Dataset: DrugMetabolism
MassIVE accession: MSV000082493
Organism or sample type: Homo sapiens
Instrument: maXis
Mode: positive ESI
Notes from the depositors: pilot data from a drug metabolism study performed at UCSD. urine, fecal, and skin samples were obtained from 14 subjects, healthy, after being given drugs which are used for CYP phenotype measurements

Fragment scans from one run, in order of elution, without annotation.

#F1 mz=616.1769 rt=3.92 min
{"peak_list": [[331.960, 1], [470.110, 1], [475.998, 1], [477.980, 1], [496.147, 1], [497.145, 1], [498.149, 8], [499.149, 1], [500.166, 1], [540.000, 1], [555.167, 2], [556.179, 1], [557.162, 15], [558.166, 4], [559.173, 2], [594.918, 1], [614.184, 8], [616.177, 100]]}

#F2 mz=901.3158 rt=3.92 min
{"peak_list": [[129.103, 6], [136.076, 7], [168.065, 7], [548.530, 6], [557.161, 8], [614.182, 12], [616.176, 100], [617.177, 39], [618.181, 11], [660.106, 5], [717.802, 5], [763.662, 6], [885.744, 6], [889.132, 6], [894.320, 5], [897.089, 6], [898.960, 6], [901.314, 10]]}

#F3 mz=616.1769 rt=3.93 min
{"peak_list": [[480.222, 1], [497.141, 1], [498.149, 7], [499.153, 2], [500.157, 1], [557.162, 16], [558.166, 5], [559.163, 1], [614.108, 1], [614.182, 6], [616.177, 100]]}

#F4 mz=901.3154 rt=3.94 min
{"peak_list": [[204.092, 8], [458.657, 6], [614.202, 8], [616.173, 100], [617.187, 42], [618.185, 10], [654.763, 6], [857.350, 9], [863.456, 6], [869.677, 6], [878.318, 7], [882.509, 6], [885.117, 7], [888.119, 10], [889.323, 9], [893.181, 14], [896.350, 10], [901.303, 8]]}

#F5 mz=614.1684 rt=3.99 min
{"peak_list": [[218.157, 6], [254.876, 5], [296.296, 5], [430.048, 6], [464.710, 5], [483.121, 6], [497.147, 5], [498.151, 36], [499.151, 12], [512.865, 5], [555.167, 8], [556.178, 7], [557.165, 100], [558.165, 51], [559.162, 8], [586.150, 6], [601.165, 6], [612.138, 6]]}

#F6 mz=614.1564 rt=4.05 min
{"peak_list": [[360.782, 14], [393.836, 17], [404.781, 15], [436.927, 16], [483.119, 17], [498.137, 22], [499.157, 18], [526.167, 14], [527.149, 21], [528.121, 14], [540.170, 16], [547.360, 16], [555.169, 16], [557.161, 83], [558.171, 40], [572.149, 54], [573.145, 30], [614.165, 100]]}

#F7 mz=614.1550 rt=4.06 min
{"peak_list": [[135.003, 30], [315.224, 25], [326.900, 26], [340.962, 24], [434.701, 32], [496.569, 38], [498.161, 42], [499.151, 65], [541.823, 26], [555.156, 46], [557.119, 30], [557.161, 100], [558.166, 71], [572.142, 85], [573.140, 30], [575.188, 43], [586.163, 42], [602.813, 41]]}

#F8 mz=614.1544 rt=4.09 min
{"peak_list": [[99.987, 16], [220.746, 16], [301.116, 28], [305.888, 14], [433.400, 17], [437.211, 17], [467.196, 18], [491.522, 17], [498.152, 15], [505.699, 16], [554.142, 32], [555.464, 21], [557.112, 16], [557.167, 57], [558.168, 15], [571.976, 17], [572.152, 100], [575.040, 15]]}

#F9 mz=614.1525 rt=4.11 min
{"peak_list": [[99.986, 22], [172.937, 25], [213.141, 24], [291.208, 21], [300.147, 26], [303.157, 23], [316.789, 26], [425.181, 33], [455.989, 30], [480.552, 36], [537.148, 28], [552.777, 22], [557.167, 43], [558.166, 63], [564.667, 22], [572.155, 100], [574.136, 25], [584.187, 22]]}

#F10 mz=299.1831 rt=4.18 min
{"peak_list": [[132.064, 10], [135.117, 6], [145.099, 7], [171.031, 9], [232.923, 5], [267.894, 4], [282.284, 6], [284.910, 8], [299.182, 100]]}

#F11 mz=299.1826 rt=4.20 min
{"peak_list": [[140.930, 8], [181.055, 11], [275.937, 7], [282.274, 5], [299.183, 100]]}

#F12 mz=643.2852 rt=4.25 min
{"peak_list": [[163.110, 20], [265.009, 18], [274.920, 18], [283.009, 21], [332.938, 20], [361.271, 21], [407.241, 23], [411.841, 17], [463.230, 17], [481.160, 18], [481.246, 20], [545.229, 21], [578.721, 24], [613.739, 22], [622.741, 21], [628.916, 21], [641.271, 25], [643.277, 100]]}

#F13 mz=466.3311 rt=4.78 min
{"peak_list": [[123.077, 13], [124.020, 13], [197.129, 12], [231.178, 13], [251.247, 15], [261.194, 14], [291.228, 28], [294.319, 49], [312.327, 35], [349.253, 13], [403.239, 18], [433.241, 13], [446.306, 13], [448.320, 25], [450.311, 12], [463.299, 13], [463.389, 21], [466.333, 100]]}

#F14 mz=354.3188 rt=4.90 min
{"peak_list": [[75.028, 20], [77.006, 9], [99.060, 10], [113.075, 27], [147.078, 8], [204.180, 10], [210.830, 10], [248.208, 8], [295.167, 6], [313.299, 22], [331.303, 100], [332.275, 7], [332.303, 16], [352.246, 10], [352.281, 10], [354.324, 30]]}

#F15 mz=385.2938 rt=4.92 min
{"peak_list": [[80.949, 10], [129.058, 10], [164.041, 11], [210.991, 5], [233.906, 10], [285.178, 10], [324.898, 13], [339.838, 9], [363.735, 8], [373.219, 6], [385.297, 100]]}

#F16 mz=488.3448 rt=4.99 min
{"peak_list": [[117.078, 26], [124.117, 25], [156.091, 24], [171.135, 24], [185.042, 27], [187.146, 25], [211.095, 26], [245.146, 27], [273.263, 27], [277.072, 25], [291.235, 40], [313.186, 27], [340.180, 24], [361.030, 24], [414.315, 29], [485.332, 57], [486.320, 31], [488.344, 100]]}

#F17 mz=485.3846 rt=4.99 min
{"peak_list": [[155.073, 51], [155.108, 47], [179.073, 43], [186.062, 42], [192.144, 36], [207.207, 45], [210.999, 53], [223.167, 36], [225.044, 38], [273.249, 48], [319.221, 87], [329.245, 42], [347.238, 37], [423.347, 67], [431.313, 41], [431.355, 100], [448.344, 41], [471.298, 44]]}

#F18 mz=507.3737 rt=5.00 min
{"peak_list": [[134.103, 9], [139.112, 9], [151.108, 8], [177.164, 10], [261.261, 8], [317.207, 8], [339.250, 26], [340.242, 8], [341.282, 9], [417.766, 10], [441.035, 10], [454.838, 8], [455.355, 9], [487.334, 8], [489.358, 16], [504.336, 23], [505.350, 34], [507.369, 100]]}

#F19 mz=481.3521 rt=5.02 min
{"peak_list": [[83.019, 5], [132.978, 7], [171.028, 6], [221.149, 5], [281.252, 6], [290.924, 5], [299.269, 6], [307.264, 7], [339.250, 7], [380.881, 8], [385.756, 7], [423.268, 9], [465.280, 7], [467.335, 5], [478.330, 5], [479.283, 6], [479.407, 6], [481.353, 100]]}

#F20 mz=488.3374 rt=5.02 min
{"peak_list": [[117.067, 53], [136.045, 49], [147.079, 43], [203.909, 44], [205.157, 58], [263.875, 44], [264.238, 52], [277.218, 44], [299.254, 42], [324.254, 42], [415.820, 43], [431.279, 44], [432.360, 54], [436.784, 51], [450.368, 57], [467.393, 44], [471.354, 100], [486.334, 47]]}

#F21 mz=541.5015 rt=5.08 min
{"peak_list": [[80.949, 12], [145.018, 13], [146.032, 15], [225.166, 11], [255.014, 9], [257.866, 12], [306.243, 10], [318.224, 13], [335.185, 12], [337.074, 9], [353.204, 11], [391.772, 10], [405.203, 14], [456.231, 9], [523.496, 16], [524.479, 10], [525.486, 10], [541.503, 100]]}

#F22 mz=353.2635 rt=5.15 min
{"peak_list": [[75.024, 13], [107.052, 10], [117.076, 15], [125.091, 10], [131.087, 11], [181.048, 12], [190.997, 13], [199.011, 16], [228.060, 11], [295.276, 11], [307.115, 12], [311.149, 20], [313.289, 23], [331.301, 100], [337.221, 11], [338.327, 11], [351.214, 17], [351.252, 16]]}

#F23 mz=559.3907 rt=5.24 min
{"peak_list": [[109.098, 12], [113.096, 16], [119.091, 14], [123.116, 20], [135.112, 13], [136.084, 13], [169.130, 12], [175.145, 12], [179.178, 17], [241.037, 12], [245.223, 26], [263.238, 46], [270.262, 12], [281.231, 13], [361.227, 16], [506.210, 12], [557.373, 44], [559.392, 100]]}

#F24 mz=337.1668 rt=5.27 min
{"peak_list": [[141.990, 12], [156.961, 13], [160.914, 12], [165.983, 10], [169.014, 12], [170.990, 13], [174.987, 11], [179.008, 15], [185.008, 25], [185.041, 15], [189.009, 26], [190.011, 12], [209.082, 18], [217.039, 13], [319.191, 13], [335.137, 12], [335.172, 11], [337.165, 100]]}

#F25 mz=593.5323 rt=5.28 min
{"peak_list": [[167.184, 8], [239.060, 8], [245.220, 10], [313.143, 8], [321.240, 8], [337.155, 8], [355.064, 8], [435.404, 7], [511.263, 10], [540.376, 7], [542.413, 8], [555.350, 8], [565.483, 8], [575.464, 18], [575.521, 35], [576.527, 13], [590.582, 11], [593.530, 100]]}

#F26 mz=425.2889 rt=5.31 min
{"peak_list": [[121.060, 13], [147.113, 10], [184.946, 8], [199.172, 8], [218.920, 8], [238.264, 9], [258.839, 10], [271.309, 8], [273.255, 8], [279.238, 9], [281.950, 10], [291.234, 9], [381.289, 9], [387.256, 9], [387.321, 11], [406.331, 14], [422.442, 8], [425.285, 100]]}

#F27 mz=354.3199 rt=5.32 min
{"peak_list": [[75.026, 9], [77.009, 13], [95.018, 14], [113.073, 9], [121.069, 9], [143.092, 10], [163.118, 12], [212.180, 10], [217.155, 10], [284.815, 10], [293.151, 15], [295.282, 12], [313.294, 28], [319.298, 12], [331.302, 100], [332.306, 26], [333.310, 9], [354.317, 30]]}

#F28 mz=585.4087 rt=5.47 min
{"peak_list": [[191.206, 5], [211.136, 5], [299.104, 6], [308.194, 5], [320.239, 5], [327.226, 7], [347.021, 5], [349.177, 6], [361.230, 100], [362.234, 21], [452.925, 5], [477.365, 6], [523.875, 6], [571.499, 5], [583.281, 6], [583.387, 8], [583.414, 7], [585.409, 88]]}

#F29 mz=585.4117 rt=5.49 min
{"peak_list": [[137.132, 3], [211.956, 3], [217.124, 3], [270.151, 3], [297.120, 3], [309.199, 3], [327.227, 6], [337.235, 3], [361.231, 100], [361.280, 3], [362.234, 14], [363.235, 6], [505.284, 4], [525.307, 3], [567.451, 5], [583.266, 7], [583.393, 10], [585.409, 75]]}

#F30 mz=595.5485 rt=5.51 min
{"peak_list": [[139.108, 7], [169.121, 6], [185.115, 12], [208.911, 6], [223.174, 6], [245.227, 5], [377.283, 7], [389.351, 7], [391.203, 8], [523.459, 7], [574.459, 8], [577.529, 11], [578.544, 10], [592.460, 6], [593.264, 7], [593.355, 9], [593.417, 9], [595.548, 100]]}

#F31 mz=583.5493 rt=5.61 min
{"peak_list": [[159.061, 41], [187.179, 34], [245.244, 31], [250.074, 34], [251.204, 72], [293.211, 31], [314.225, 43], [321.247, 41], [325.214, 50], [349.245, 46], [361.231, 100], [419.168, 39], [505.281, 39], [506.181, 36], [534.278, 47], [545.355, 39], [557.377, 40], [583.557, 58]]}

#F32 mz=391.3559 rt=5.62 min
{"peak_list": [[111.114, 8], [124.037, 7], [165.162, 6], [190.896, 7], [205.087, 8], [307.261, 7], [321.278, 6], [341.271, 6], [347.249, 8], [359.267, 13], [359.990, 5], [368.298, 8], [373.308, 7], [389.235, 7], [389.254, 9], [391.362, 100]]}

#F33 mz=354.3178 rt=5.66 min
{"peak_list": [[77.004, 17], [95.012, 12], [100.052, 7], [101.039, 13], [113.076, 12], [131.086, 7], [147.085, 8], [151.987, 10], [156.138, 8], [157.017, 10], [181.136, 7], [259.249, 8], [295.280, 17], [313.290, 21], [314.295, 12], [331.304, 100], [338.261, 7], [354.318, 53]]}

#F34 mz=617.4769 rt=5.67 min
{"peak_list": [[186.961, 11], [269.934, 13], [270.991, 9], [274.927, 9], [283.271, 9], [289.941, 8], [299.254, 17], [335.213, 9], [336.217, 10], [337.238, 20], [393.967, 13], [415.980, 10], [477.986, 13], [540.007, 80], [558.027, 13], [614.449, 17], [615.454, 100], [617.481, 95]]}

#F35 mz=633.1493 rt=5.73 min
{"peak_list": [[224.063, 3], [271.224, 3], [286.010, 3], [293.176, 3], [331.097, 3], [348.266, 3], [355.069, 7], [357.070, 6], [362.024, 3], [371.106, 7], [372.115, 3], [373.099, 7], [374.100, 3], [473.234, 3], [630.488, 3], [631.446, 4], [631.552, 2], [633.151, 100]]}

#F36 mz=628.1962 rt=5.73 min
{"peak_list": [[223.062, 100], [224.076, 14], [225.043, 14], [266.994, 12], [281.049, 18], [285.008, 39], [297.082, 32], [299.063, 35], [301.065, 15], [331.100, 24], [355.069, 76], [356.064, 37], [357.066, 31], [359.027, 24], [371.105, 81], [372.104, 41], [429.085, 11], [445.125, 23]]}

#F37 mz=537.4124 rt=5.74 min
{"peak_list": [[134.103, 2], [237.096, 2], [245.150, 3], [256.270, 3], [258.147, 2], [261.147, 9], [320.226, 2], [321.242, 7], [339.250, 29], [340.212, 2], [340.254, 9], [356.149, 2], [447.316, 2], [485.442, 3], [497.277, 2], [534.433, 2], [535.392, 3], [537.414, 100]]}

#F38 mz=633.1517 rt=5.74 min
{"peak_list": [[307.268, 8], [329.236, 14], [330.247, 7], [331.103, 23], [344.113, 10], [353.230, 9], [353.283, 11], [356.067, 8], [357.065, 17], [359.213, 7], [372.105, 8], [373.096, 11], [447.117, 7], [596.521, 7], [615.450, 7], [630.225, 23], [631.449, 40], [633.152, 100]]}

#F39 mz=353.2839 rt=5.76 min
{"peak_list": [[97.104, 7], [113.077, 5], [131.090, 4], [149.003, 5], [230.140, 4], [237.113, 5], [277.256, 4], [294.241, 5], [307.152, 4], [308.786, 4], [313.295, 8], [331.311, 13], [332.272, 5], [349.312, 5], [349.659, 4], [350.332, 5], [351.136, 6], [353.285, 100]]}

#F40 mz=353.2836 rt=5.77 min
{"peak_list": [[85.103, 4], [125.077, 6], [155.184, 6], [164.076, 5], [173.130, 5], [183.087, 6], [237.113, 6], [239.064, 5], [253.235, 7], [299.278, 5], [310.300, 7], [313.291, 11], [331.299, 14], [349.306, 7], [351.138, 6], [351.220, 5], [351.256, 6], [353.282, 100]]}

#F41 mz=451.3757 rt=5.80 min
{"peak_list": [[149.130, 4], [184.126, 4], [187.038, 4], [239.146, 4], [278.880, 5], [295.295, 5], [303.160, 4], [323.232, 4], [324.226, 4], [328.192, 4], [337.187, 6], [360.296, 4], [365.965, 4], [405.385, 5], [436.394, 4], [449.297, 4], [449.372, 13], [451.376, 100]]}

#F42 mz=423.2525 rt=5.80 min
{"peak_list": [[158.993, 22], [163.073, 15], [170.993, 22], [187.002, 18], [187.021, 20], [189.004, 21], [191.016, 16], [195.070, 19], [199.001, 20], [217.999, 23], [225.122, 17], [301.133, 16], [341.205, 21], [359.208, 100], [376.362, 17], [377.214, 51], [421.184, 24], [421.358, 22]]}

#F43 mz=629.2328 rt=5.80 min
{"peak_list": [[132.100, 7], [155.107, 6], [175.100, 6], [282.252, 6], [291.173, 7], [331.103, 100], [332.100, 21], [338.151, 6], [341.110, 6], [343.103, 24], [357.059, 6], [445.123, 6], [563.365, 6], [625.675, 8], [626.331, 11], [627.374, 7], [627.465, 6], [629.225, 20]]}

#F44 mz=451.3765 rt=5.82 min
{"peak_list": [[123.120, 13], [142.185, 8], [145.101, 8], [195.173, 9], [204.956, 8], [254.099, 7], [264.241, 6], [283.103, 11], [295.262, 11], [321.273, 6], [381.791, 7], [395.169, 13], [405.387, 6], [408.137, 7], [424.785, 7], [431.313, 9], [449.413, 7], [451.377, 100]]}

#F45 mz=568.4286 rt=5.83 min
{"peak_list": [[119.085, 8], [133.100, 7], [145.101, 12], [159.114, 7], [173.133, 7], [175.151, 8], [197.131, 7], [199.148, 9], [209.131, 6], [211.150, 8], [223.146, 8], [323.235, 7], [338.259, 18], [430.320, 10], [476.363, 25], [477.368, 9], [566.419, 13], [568.427, 100]]}

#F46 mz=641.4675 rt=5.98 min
{"peak_list": [[183.050, 9], [201.964, 8], [225.061, 8], [242.847, 7], [284.237, 10], [300.803, 7], [322.181, 8], [325.210, 13], [359.227, 9], [361.233, 19], [362.238, 14], [385.155, 9], [580.246, 8], [625.514, 9], [639.276, 8], [639.402, 9], [639.469, 14], [641.476, 100]]}

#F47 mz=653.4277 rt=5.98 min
{"peak_list": [[185.884, 13], [271.086, 11], [299.250, 24], [371.193, 13], [372.187, 20], [373.185, 47], [375.178, 16], [389.178, 18], [391.198, 100], [392.200, 45], [393.197, 40], [415.143, 12], [465.200, 12], [537.229, 11], [603.694, 13], [611.376, 12], [651.413, 28], [653.427, 37]]}

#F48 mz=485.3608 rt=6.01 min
{"peak_list": [[156.135, 6], [158.900, 4], [169.001, 5], [191.028, 5], [196.865, 5], [218.993, 7], [223.155, 5], [287.192, 8], [364.809, 9], [394.801, 6], [398.744, 5], [464.392, 7], [483.342, 13], [483.474, 5], [485.360, 100]]}

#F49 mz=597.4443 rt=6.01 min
{"peak_list": [[85.101, 14], [167.105, 15], [173.105, 15], [183.141, 16], [263.240, 25], [279.231, 29], [281.248, 23], [299.265, 16], [300.261, 23], [301.208, 23], [319.220, 47], [543.477, 19], [561.503, 20], [579.500, 45], [580.509, 28], [581.392, 16], [595.435, 22], [597.451, 100]]}

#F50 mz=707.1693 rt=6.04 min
{"peak_list": [[250.966, 1], [263.091, 1], [265.023, 2], [297.083, 2], [301.050, 1], [355.073, 2], [356.073, 2], [357.070, 4], [359.064, 2], [371.095, 1], [372.099, 4], [373.108, 2], [432.092, 1], [441.728, 1], [641.491, 1], [703.486, 1], [705.512, 1], [707.170, 100]]}

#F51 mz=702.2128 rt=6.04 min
{"peak_list": [[223.067, 60], [225.044, 33], [262.257, 35], [281.048, 39], [297.086, 27], [299.060, 19], [355.071, 100], [356.073, 50], [360.026, 25], [361.022, 22], [371.105, 99], [372.098, 41], [373.104, 29], [429.093, 63], [430.091, 37], [445.124, 77], [446.123, 34], [663.469, 24]]}

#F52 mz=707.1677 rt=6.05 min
{"peak_list": [[149.046, 2], [225.055, 2], [240.971, 2], [265.019, 2], [296.804, 2], [355.071, 3], [357.068, 5], [371.101, 3], [372.103, 3], [430.082, 3], [431.090, 3], [432.102, 3], [446.121, 5], [447.113, 3], [448.120, 2], [704.452, 3], [705.411, 2], [707.168, 100]]}

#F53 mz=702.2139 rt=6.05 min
{"peak_list": [[167.056, 20], [223.062, 51], [267.000, 19], [281.050, 23], [287.008, 19], [297.084, 28], [298.085, 19], [299.059, 49], [341.018, 36], [355.069, 100], [356.071, 26], [357.071, 43], [371.101, 88], [429.084, 19], [431.088, 28], [445.123, 21], [447.115, 18], [663.459, 18]]}

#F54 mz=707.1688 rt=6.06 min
{"peak_list": [[93.947, 3], [225.042, 5], [238.872, 4], [299.060, 8], [329.965, 3], [355.065, 4], [357.065, 4], [361.029, 4], [371.095, 3], [372.089, 3], [373.028, 3], [373.104, 7], [374.088, 4], [417.307, 4], [431.085, 4], [447.117, 4], [587.419, 4], [707.168, 100]]}

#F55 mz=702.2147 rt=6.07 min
{"peak_list": [[223.067, 18], [240.030, 19], [262.252, 26], [266.997, 26], [267.998, 20], [281.052, 36], [297.082, 43], [299.069, 22], [355.070, 75], [355.834, 18], [356.076, 48], [357.073, 34], [371.103, 100], [372.099, 19], [429.091, 46], [431.095, 19], [564.912, 21], [643.451, 23]]}

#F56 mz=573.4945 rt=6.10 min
{"peak_list": [[149.132, 10], [159.121, 16], [161.131, 9], [191.177, 9], [207.178, 11], [210.146, 10], [233.227, 10], [247.141, 10], [291.241, 13], [347.284, 8], [424.805, 13], [441.366, 10], [537.427, 9], [559.474, 19], [570.431, 14], [570.582, 14], [571.337, 12], [573.498, 100]]}

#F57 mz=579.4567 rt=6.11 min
{"peak_list": [[80.946, 9], [100.046, 9], [139.114, 9], [171.129, 10], [175.149, 13], [185.106, 10], [304.975, 9], [337.141, 10], [342.766, 9], [417.340, 10], [424.867, 9], [525.459, 13], [541.461, 10], [559.474, 28], [560.472, 16], [576.429, 12], [577.490, 17], [579.462, 100]]}

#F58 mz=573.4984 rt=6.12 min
{"peak_list": [[111.116, 8], [119.954, 10], [123.051, 8], [152.060, 8], [162.905, 8], [175.111, 8], [277.200, 8], [300.782, 9], [322.249, 8], [339.172, 8], [344.775, 13], [366.936, 8], [557.462, 11], [559.462, 15], [570.355, 10], [570.455, 14], [571.958, 11], [573.492, 100]]}

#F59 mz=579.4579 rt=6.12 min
{"peak_list": [[185.067, 6], [217.195, 7], [279.232, 7], [280.228, 6], [301.252, 9], [405.370, 9], [415.150, 7], [432.068, 6], [541.468, 7], [543.489, 8], [544.474, 12], [555.136, 9], [559.480, 19], [560.487, 12], [561.492, 9], [577.418, 10], [577.483, 19], [579.460, 100]]}

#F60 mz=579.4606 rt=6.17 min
{"peak_list": [[259.243, 7], [282.276, 6], [282.910, 7], [299.132, 6], [386.400, 6], [405.379, 9], [437.172, 6], [496.651, 7], [522.690, 6], [543.487, 8], [559.482, 27], [560.475, 9], [561.494, 9], [563.490, 8], [576.490, 7], [577.480, 21], [577.541, 7], [579.466, 100]]}

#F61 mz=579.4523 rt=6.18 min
{"peak_list": [[80.948, 67], [165.086, 30], [237.181, 43], [279.227, 31], [326.837, 37], [405.374, 29], [443.386, 30], [515.477, 40], [542.459, 29], [543.482, 42], [545.504, 50], [546.501, 29], [559.480, 59], [560.472, 29], [561.483, 100], [562.491, 42], [576.412, 61], [577.492, 55]]}

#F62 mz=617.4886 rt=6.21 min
{"peak_list": [[192.149, 12], [228.905, 14], [233.008, 13], [269.934, 14], [274.929, 18], [331.951, 13], [337.162, 20], [337.235, 29], [338.181, 17], [339.245, 16], [341.201, 16], [351.959, 17], [415.969, 21], [475.998, 17], [477.993, 20], [540.002, 22], [558.006, 15], [615.576, 100]]}

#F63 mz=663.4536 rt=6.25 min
{"peak_list": [[251.048, 12], [280.997, 9], [284.812, 12], [382.793, 9], [383.135, 9], [398.793, 8], [439.197, 11], [495.267, 51], [496.270, 26], [497.275, 10], [551.329, 42], [607.397, 83], [608.397, 41], [624.414, 16], [625.409, 15], [626.420, 11], [661.571, 12], [663.462, 100]]}

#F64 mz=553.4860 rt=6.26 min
{"peak_list": [[132.986, 4], [241.070, 4], [297.124, 4], [313.307, 5], [371.383, 4], [433.362, 4], [435.159, 4], [489.458, 9], [535.461, 7], [537.498, 6], [550.387, 5], [550.630, 100], [551.274, 6], [551.354, 10], [551.533, 5], [551.633, 43], [551.699, 7], [553.485, 4]]}

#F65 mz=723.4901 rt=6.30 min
{"peak_list": [[551.325, 5], [552.328, 3], [607.393, 4], [608.393, 4], [663.454, 11], [664.456, 5], [685.435, 100], [686.438, 26], [687.452, 6]]}

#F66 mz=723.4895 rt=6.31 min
{"peak_list": [[495.273, 2], [551.320, 6], [607.392, 12], [608.391, 3], [663.453, 14], [664.450, 7], [685.435, 100], [686.435, 38], [687.438, 6]]}

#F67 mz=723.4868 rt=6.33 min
{"peak_list": [[383.131, 3], [495.266, 9], [496.272, 2], [551.330, 5], [552.328, 2], [604.428, 2], [607.395, 5], [608.391, 3], [663.452, 17], [664.459, 6], [685.352, 3], [685.435, 100], [686.437, 36], [687.447, 8]]}

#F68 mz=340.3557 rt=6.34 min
{"peak_list": [[80.948, 6], [116.103, 6], [149.140, 5], [167.142, 7], [172.984, 6], [198.998, 5], [225.223, 4], [252.942, 7], [254.248, 12], [260.859, 4], [289.216, 7], [300.233, 9], [304.309, 6], [338.344, 19], [340.360, 100]]}

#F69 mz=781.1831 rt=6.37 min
{"peak_list": [[125.976, 10], [165.108, 10], [317.089, 10], [335.234, 12], [335.905, 11], [339.191, 9], [384.762, 10], [447.116, 10], [448.361, 13], [553.326, 9], [565.909, 11], [617.182, 10], [685.414, 11], [754.993, 9], [778.802, 10], [779.037, 11], [779.318, 15], [781.180, 100]]}

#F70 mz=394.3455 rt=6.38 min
{"peak_list": [[80.949, 6], [111.113, 4], [117.964, 8], [167.011, 4], [226.949, 5], [308.812, 5], [392.314, 5], [394.346, 100]]}

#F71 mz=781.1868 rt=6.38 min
{"peak_list": [[118.090, 6], [184.069, 6], [223.061, 6], [295.101, 5], [297.083, 8], [299.063, 11], [300.060, 6], [355.070, 11], [356.074, 11], [357.075, 5], [361.023, 6], [372.101, 11], [373.103, 14], [445.120, 6], [447.118, 5], [586.485, 7], [663.436, 5], [781.187, 100]]}

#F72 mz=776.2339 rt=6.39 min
{"peak_list": [[223.071, 63], [227.035, 19], [266.998, 22], [297.078, 25], [299.056, 26], [301.058, 55], [326.964, 28], [355.068, 100], [356.068, 31], [371.098, 78], [372.101, 72], [373.100, 45], [411.205, 19], [429.089, 89], [446.135, 20], [447.123, 21], [503.103, 26], [607.385, 24]]}

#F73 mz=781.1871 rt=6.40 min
{"peak_list": [[267.001, 4], [282.049, 3], [297.082, 4], [299.052, 3], [343.006, 6], [355.065, 15], [356.069, 8], [357.076, 6], [359.023, 3], [371.099, 14], [372.109, 8], [373.101, 10], [430.096, 3], [445.117, 3], [446.125, 4], [447.120, 3], [448.113, 3], [781.186, 100]]}

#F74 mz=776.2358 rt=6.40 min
{"peak_list": [[223.061, 24], [227.038, 14], [266.999, 16], [281.051, 31], [285.009, 14], [297.080, 14], [299.057, 33], [341.014, 18], [355.068, 55], [357.064, 22], [371.102, 100], [372.096, 23], [373.105, 19], [429.087, 22], [445.113, 31], [446.098, 14], [447.120, 32], [565.316, 13]]}
